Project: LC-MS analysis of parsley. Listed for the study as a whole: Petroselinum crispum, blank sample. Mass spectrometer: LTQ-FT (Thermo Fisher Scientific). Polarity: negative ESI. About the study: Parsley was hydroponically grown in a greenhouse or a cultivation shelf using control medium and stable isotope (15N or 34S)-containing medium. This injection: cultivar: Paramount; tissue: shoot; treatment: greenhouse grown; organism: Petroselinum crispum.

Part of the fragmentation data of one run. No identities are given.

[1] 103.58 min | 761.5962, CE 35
strong (>30%): 717.7227 743.5923 745.7921
medium (5-30%): 507.3978 508.2980 699.7383 701.5015 703.7729 715.1864 716.8275 725.7366 740.7838 744.6484 746.6216

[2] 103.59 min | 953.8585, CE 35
strong (>30%): 699.6939 937.8497

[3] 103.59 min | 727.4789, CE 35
strong (>30%): 581.5640 709.6652
medium (5-30%): 285.3332 413.4157 431.3561 641.7164 662.9101 667.4284 681.0482 683.3758 708.7471 711.0731 711.7245 712.5834

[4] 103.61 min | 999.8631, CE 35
strong (>30%): 964.1880 981.5677 982.5698
medium (5-30%): 457.1183 539.9637 558.3129 620.3315 896.2937 935.0662 943.8575 966.5931 998.3269
weak (<5%): 683.6093

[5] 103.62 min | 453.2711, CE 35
strong (>30%): 407.2828
medium (5-30%): 391.4627 409.4244 434.6663 435.4519
weak (<5%): 408.4846

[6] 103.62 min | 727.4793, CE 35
strong (>30%): 581.5364
medium (5-30%): 285.2402 413.0889 431.3528 522.9880 641.4927 642.9216 655.4371 663.0959 683.7053 708.8349 709.5624 711.5180
weak (<5%): 563.2905

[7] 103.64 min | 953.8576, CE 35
strong (>30%): 699.6573 937.8814

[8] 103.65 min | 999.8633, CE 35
strong (>30%): 955.8652 981.7568 982.7363
medium (5-30%): 625.4805 670.2301 702.3284 727.1837 746.4955 902.1399 937.5205 956.5039 967.8511 983.8197

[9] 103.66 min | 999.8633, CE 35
strong (>30%): 982.4702
medium (5-30%): 365.3334 450.1923 702.5478 836.7644 837.9453 920.9274 965.2174 983.3273 984.9341
weak (<5%): 735.6221 742.1864

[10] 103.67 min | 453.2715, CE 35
strong (>30%): 407.3809
medium (5-30%): 391.4036 409.4032 435.0363

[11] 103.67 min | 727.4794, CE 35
strong (>30%): 581.4506
medium (5-30%): 313.2457 413.2156 431.2374 642.9788 663.0029 708.5718 709.4893 711.5506 712.7148
weak (<5%): 452.8404 680.9740 681.6104 684.4449

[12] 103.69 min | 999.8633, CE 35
strong (>30%): 981.5142 982.5487 999.8734
medium (5-30%): 423.4547 694.0592 717.6849 845.6478 880.1562 955.2682 956.2278 984.0750 995.7574
weak (<5%): 829.6401

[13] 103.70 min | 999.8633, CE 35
strong (>30%): 714.1487 730.2948 785.9437 913.9048 957.0868 959.0876 971.0500 973.4700 981.1119 982.8080 983.5939
medium (5-30%): 496.7201 612.0156 627.3627

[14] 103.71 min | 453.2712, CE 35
strong (>30%): 407.3029
medium (5-30%): 409.4347 434.7198 435.5354

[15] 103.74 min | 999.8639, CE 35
strong (>30%): 663.5164 968.7533 982.6045 983.6516
medium (5-30%): 419.0264 606.4438 668.6764 696.5776 744.4144 811.8145 850.6769 892.7349 938.6962 967.6061

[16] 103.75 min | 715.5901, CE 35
strong (>30%): 461.4080 699.5727

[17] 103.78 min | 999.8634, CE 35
strong (>30%): 383.6527 983.4817 984.7468
medium (5-30%): 501.5001 508.6811 619.8821 629.5112 776.0697 940.0336 942.1024 957.6082 959.1362 974.0463

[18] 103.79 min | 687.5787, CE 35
strong (>30%): 642.7986 643.7243 645.6657 671.6312
medium (5-30%): 564.7465 599.0809 601.7827 605.2070 621.5939 627.5447 631.2128 645.0566 653.6159 672.9469

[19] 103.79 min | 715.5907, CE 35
strong (>30%): 461.4090 699.6212

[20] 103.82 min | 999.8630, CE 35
strong (>30%): 732.9617 870.5671 939.7008 962.2832 983.5425 984.3204
medium (5-30%): 855.7318 869.2722 896.1429 941.7217 943.2793 944.1158 958.0342 985.0708

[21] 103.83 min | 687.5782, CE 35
strong (>30%): 642.8950 643.6481 645.3829 671.7340
medium (5-30%): 615.5062 621.4916 625.1000 627.6605 629.1406 631.7192 646.2668 653.3701 661.5063 672.8463

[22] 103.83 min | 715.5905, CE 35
strong (>30%): 461.3943 699.6415

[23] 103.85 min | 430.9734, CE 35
strong (>30%): 412.2687
medium (5-30%): 159.8560 169.0190 231.0172 281.0609 394.2604 397.3942 413.2980 415.1143
weak (<5%): 158.9323 160.9209 269.2029 416.2976

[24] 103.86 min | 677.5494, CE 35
strong (>30%): 615.4897 633.5419 659.5378
medium (5-30%): 592.9914 598.4030 613.0204 617.4219 619.2830 631.3632 632.5500 641.4948 660.5666
weak (<5%): 589.5367 619.9039

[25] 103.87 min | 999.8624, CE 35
strong (>30%): 847.8420 983.7957
medium (5-30%): 579.5575 589.6211 657.2857 718.5580 721.4515 773.3460 881.9716 943.5480 955.9065 957.4169 958.0540 973.3281

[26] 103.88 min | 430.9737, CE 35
strong (>30%): 169.0287 281.0262 412.2334
medium (5-30%): 143.9387 159.9124 160.9878 175.8965 176.8862 231.2195 268.9839 394.1798 413.3498 415.3778 416.3708

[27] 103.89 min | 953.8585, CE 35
strong (>30%): 700.6810 938.8060
medium (5-30%): 699.6583

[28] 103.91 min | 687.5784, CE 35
strong (>30%): 641.6769

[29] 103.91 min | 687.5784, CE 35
strong (>30%): 642.6964
medium (5-30%): 641.6509 670.2175
weak (<5%): 628.5792

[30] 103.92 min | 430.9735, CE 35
strong (>30%): 281.0782 412.2493
medium (5-30%): 169.0266 230.8668 394.2201 413.3327 415.1916
weak (<5%): 158.8757 159.9564 177.9777 269.2003 395.3696 397.2370

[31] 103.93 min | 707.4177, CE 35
strong (>30%): 277.3201 279.2712 688.7830 689.7543
medium (5-30%): 644.6995 645.6475 647.2816 648.5348 649.5496 653.5455 661.5508 662.6396 663.6813 677.7047

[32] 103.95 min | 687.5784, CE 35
strong (>30%): 641.7007

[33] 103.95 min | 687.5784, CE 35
strong (>30%): 642.6219
medium (5-30%): 641.6289
weak (<5%): 643.5591

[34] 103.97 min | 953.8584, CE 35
strong (>30%): 699.7404 937.7893

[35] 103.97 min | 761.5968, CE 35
strong (>30%): 699.8530 717.7672 743.8537
medium (5-30%): 507.2939 508.2849 642.9120 703.3693 715.7444 717.0667 741.0912 743.2225 745.0302 745.7377 746.5945

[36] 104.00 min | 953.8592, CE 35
strong (>30%): 699.5637 937.8856

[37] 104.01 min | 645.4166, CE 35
strong (>30%): 581.0341
medium (5-30%): 389.4241 390.3917 577.6431 587.4028 599.5088 601.5572 627.3926 628.6014
weak (<5%): 565.6160 629.7018

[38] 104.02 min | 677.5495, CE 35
strong (>30%): 635.0085 660.4849 661.6231
medium (5-30%): 507.4706 605.6934 616.7941 617.7690 619.5323 620.5132 621.3787 632.5897 633.4240 635.7825 643.4052

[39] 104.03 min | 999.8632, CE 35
strong (>30%): 981.5427 999.8594
medium (5-30%): 746.4580 782.7760 901.0118 901.8759 939.6060 940.9934 952.6653 955.8145 982.4908

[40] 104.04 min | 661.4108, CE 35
strong (>30%): 617.6328 643.6230
medium (5-30%): 557.2867 561.4623 593.5369 596.7213 597.3970 599.5762 614.5516 615.4769 616.5112 625.5290 642.6567 645.3666

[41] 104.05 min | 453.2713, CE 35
strong (>30%): 407.2717
medium (5-30%): 391.4704 409.4262 434.7765 435.5154

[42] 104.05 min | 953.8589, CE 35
strong (>30%): 699.6047 937.8652

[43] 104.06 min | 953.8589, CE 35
strong (>30%): 699.8170 700.7055 938.9838
medium (5-30%): 938.3664

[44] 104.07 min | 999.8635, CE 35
strong (>30%): 981.4139 982.4526
medium (5-30%): 701.6884 831.8918 852.0503 939.7463 945.1852 955.9510 980.1302
weak (<5%): 732.4273 747.2463

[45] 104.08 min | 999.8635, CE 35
strong (>30%): 580.7764 941.2292 982.5330
medium (5-30%): 604.5286 769.1865 785.6840 842.8715 886.2721 913.1262 939.4071 992.8884 995.4668

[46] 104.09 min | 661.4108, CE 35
strong (>30%): 617.7610 643.6144
medium (5-30%): 573.5588 593.2686 597.3262 599.6769 600.6663 601.5259 614.8734 615.4852 616.4941 625.5322 642.5948 645.4648

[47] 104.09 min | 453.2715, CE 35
strong (>30%): 407.3130 435.2562
medium (5-30%): 391.4341 395.4225 409.4234

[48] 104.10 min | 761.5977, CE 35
strong (>30%): 507.2115 508.2928 717.7642 743.7161
medium (5-30%): 291.2975 693.6685 699.7604 703.8447 715.5191 741.0428 742.8812 744.6093 745.5739 746.5595

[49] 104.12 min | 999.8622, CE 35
strong (>30%): 956.0173 981.5216 982.5848
medium (5-30%): 619.5194 643.4856 661.2280 678.0828 705.8883 743.6168 898.7264 900.7166 941.8783
weak (<5%): 445.4508 869.5886

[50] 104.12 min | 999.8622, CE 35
strong (>30%): 838.2247 957.2388 982.8182 983.7910
medium (5-30%): 560.8770 866.5837 869.9309 940.2603 954.3008 964.4200 980.2605

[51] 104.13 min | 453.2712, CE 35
strong (>30%): 407.3210
medium (5-30%): 434.9365
weak (<5%): 409.4724

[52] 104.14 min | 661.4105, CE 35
strong (>30%): 617.7570 643.6075
medium (5-30%): 433.1841 549.5773 597.2264 599.2481 599.8773 600.7853 601.5671 614.8036 615.4351 616.8423 641.1473 642.5872

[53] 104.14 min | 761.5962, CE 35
strong (>30%): 507.4001 717.7682 743.6196
medium (5-30%): 291.2820 508.4271 699.8141 701.6321 715.6025 716.8796 725.4727 740.9338 744.5827 745.4951 746.4951

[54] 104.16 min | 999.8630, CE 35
strong (>30%): 674.8719 982.7241
medium (5-30%): 616.2056 618.6844 718.3569 762.8558 768.6442 802.8151 868.4479 957.9263 965.8025 983.6630 984.4775

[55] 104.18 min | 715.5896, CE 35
strong (>30%): 461.3382 699.6143

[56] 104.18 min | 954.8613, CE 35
strong (>30%): 699.7814 700.6057 938.8083

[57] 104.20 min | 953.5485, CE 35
strong (>30%): 699.5770 937.8206

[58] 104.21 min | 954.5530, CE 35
strong (>30%): 699.6396 937.8406 938.8483
medium (5-30%): 700.6444

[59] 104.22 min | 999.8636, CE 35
strong (>30%): 372.9519 901.7429 932.3146 944.1115 957.7118 961.9611 983.4818
medium (5-30%): 619.8564 815.5040 869.7015 940.1813 941.8826 971.8909 986.7917

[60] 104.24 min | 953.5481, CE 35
strong (>30%): 699.6867 937.8879

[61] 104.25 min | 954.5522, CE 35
strong (>30%): 699.6071 937.8177 938.9502
medium (5-30%): 700.6700

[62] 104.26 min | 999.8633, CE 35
strong (>30%): 721.8422 940.1279 955.1056 957.9453 983.9111 984.6481
medium (5-30%): 481.5430 597.6929 622.0134 705.7332 707.8726 827.5200 853.4003 994.0050

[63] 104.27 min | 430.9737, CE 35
strong (>30%): 281.0385 412.2475
medium (5-30%): 143.8734 159.9200 160.9358 161.9036 169.0072 175.8387 177.0484 230.9378 394.2455 397.3864 413.3436 415.1854

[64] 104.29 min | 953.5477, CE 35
strong (>30%): 699.6411 937.7916

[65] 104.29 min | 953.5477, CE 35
strong (>30%): 699.6064 937.8267
medium (5-30%): 700.6186 938.9158

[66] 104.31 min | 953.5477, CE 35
strong (>30%): 700.6638 938.8400
medium (5-30%): 699.7477 939.7939

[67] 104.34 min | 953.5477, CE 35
strong (>30%): 700.6179 938.7956
medium (5-30%): 699.6856 701.6230 939.7985

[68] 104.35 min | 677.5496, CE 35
strong (>30%): 615.8004 659.6779
medium (5-30%): 589.4016 591.7464 593.0925 612.9937 614.6412 617.1014 619.6470 631.6552 632.8477 633.7790 641.7088 658.9263

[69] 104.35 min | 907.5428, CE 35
strong (>30%): 267.3034 379.0752 483.4216 649.4793 653.6752 845.7119 863.7842 889.5214
medium (5-30%): 465.6533 607.4405 628.9601 674.5995 810.1599 850.1005

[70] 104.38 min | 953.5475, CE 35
strong (>30%): 699.7480 700.5972 938.8237
medium (5-30%): 939.7236
weak (<5%): 701.7172

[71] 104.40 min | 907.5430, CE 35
strong (>30%): 409.2736 607.8077 720.6343 820.0300 843.5419 845.9035 846.6375 847.6678 886.8076 889.4996 891.6771
medium (5-30%): 525.5394 721.8810 773.8475

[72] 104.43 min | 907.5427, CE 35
strong (>30%): 387.4561 397.3717 435.2016 653.4177 663.6336 847.9692 863.2097 889.6153 891.6691
medium (5-30%): 377.6509 705.5162 778.0620 799.9579 845.7375

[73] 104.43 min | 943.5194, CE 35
strong (>30%): 688.6572 704.6415 925.5076
medium (5-30%): 277.1034 373.2167 629.0527 674.9397 813.7019 819.7996 869.5963 907.3340 926.5192 928.0452 941.9026

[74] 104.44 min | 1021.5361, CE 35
strong (>30%): 389.4539 589.9934 615.7007 645.1215 659.6517 748.6192 786.5895 797.4320 834.3856 931.8477 945.8811 977.5817 978.4525 1005.5447

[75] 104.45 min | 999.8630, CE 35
strong (>30%): 981.5039 982.5079 999.8766
medium (5-30%): 549.8270 747.7554 788.6990 789.7565 829.7015 895.8170 899.9963 919.8324 957.8519 963.7051 983.9456

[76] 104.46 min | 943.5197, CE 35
strong (>30%): 397.0740 415.3564 907.1230 925.3630 927.0651
medium (5-30%): 277.9724 628.8741 657.1019 675.1140 689.9279 845.7020 881.7662 906.4699 923.1540

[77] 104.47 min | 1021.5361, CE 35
strong (>30%): 576.0276 703.6479 962.1050 975.9661
medium (5-30%): 579.5984 718.9367 761.8091 788.2781 829.5885 839.5416 849.9333 964.0970 1001.0962 1001.9712

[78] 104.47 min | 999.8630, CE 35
strong (>30%): 421.4835 661.6147 957.9866 965.5455 983.6349
medium (5-30%): 689.9004 705.5118 748.7804 860.7517 913.5084 917.1028 956.0908 982.1810 984.5354

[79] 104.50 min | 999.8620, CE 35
strong (>30%): 981.5416
medium (5-30%): 630.4967 668.4291 786.0737 793.3833 855.1196 897.5774 911.7423 937.9691 942.1393 955.8135 982.8105 995.8500
weak (<5%): 491.0662

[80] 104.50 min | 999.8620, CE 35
strong (>30%): 452.0585 780.9083 858.8103 939.6232 950.1918 982.4618 983.4885
medium (5-30%): 365.3323 644.9005 954.8813

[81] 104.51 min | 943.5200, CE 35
strong (>30%): 277.2373 397.2790 537.3898 657.0574 675.2863 881.6389 885.9179 897.8780 907.0859 925.7997 926.5389
medium (5-30%): 467.3908 687.5050 761.0173

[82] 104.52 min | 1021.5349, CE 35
strong (>30%): 579.7773 606.1543 608.9181 619.5619 765.5073 767.9562 863.7405 865.8712 936.8368 941.7922 961.6826 963.6340 1002.5026 1003.1918

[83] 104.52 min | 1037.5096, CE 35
strong (>30%): 652.6860 688.5150 785.4626 804.3036 905.7955 978.4010 996.9006 1022.0269
medium (5-30%): 705.5335 847.7467 893.4929 909.8014 1015.4884 1019.7546

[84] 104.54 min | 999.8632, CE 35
strong (>30%): 982.0529
medium (5-30%): 465.3108 489.0689 557.6772 621.6914 745.6711 795.5515 841.8832 858.1216 893.7117 909.5072 956.6925 979.7693
weak (<5%): 747.9564

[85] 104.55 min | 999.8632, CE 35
strong (>30%): 586.4681 772.2659 897.3173 956.7946 982.6135 983.6257
medium (5-30%): 495.5591 550.7314 632.3891 718.5226 740.0689 763.9465 829.7891 980.7563

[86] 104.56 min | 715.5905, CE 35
strong (>30%): 461.3657 699.6146

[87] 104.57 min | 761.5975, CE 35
strong (>30%): 717.5175 743.6282
medium (5-30%): 507.3265 508.3141 655.9152 657.6782 675.0206 687.5915 698.9463 699.6588 715.5097 725.7754 745.5295 746.5627

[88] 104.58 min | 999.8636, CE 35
strong (>30%): 586.4110 623.1890 624.2011 788.4775 964.9445 982.2330 983.5168
medium (5-30%): 292.9420 534.4628 616.4604 771.3629 960.9077 966.3578 980.6417

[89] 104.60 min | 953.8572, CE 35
strong (>30%): 699.6407 937.7818

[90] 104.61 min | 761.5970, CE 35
strong (>30%): 717.6888 743.6061
medium (5-30%): 507.3161 699.0374 699.8654 701.6349 703.8039 715.2140 716.8042 725.5980 742.6451 744.7028 745.5908 746.6106

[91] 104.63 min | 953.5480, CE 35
strong (>30%): 699.6072 937.9492
medium (5-30%): 937.3428
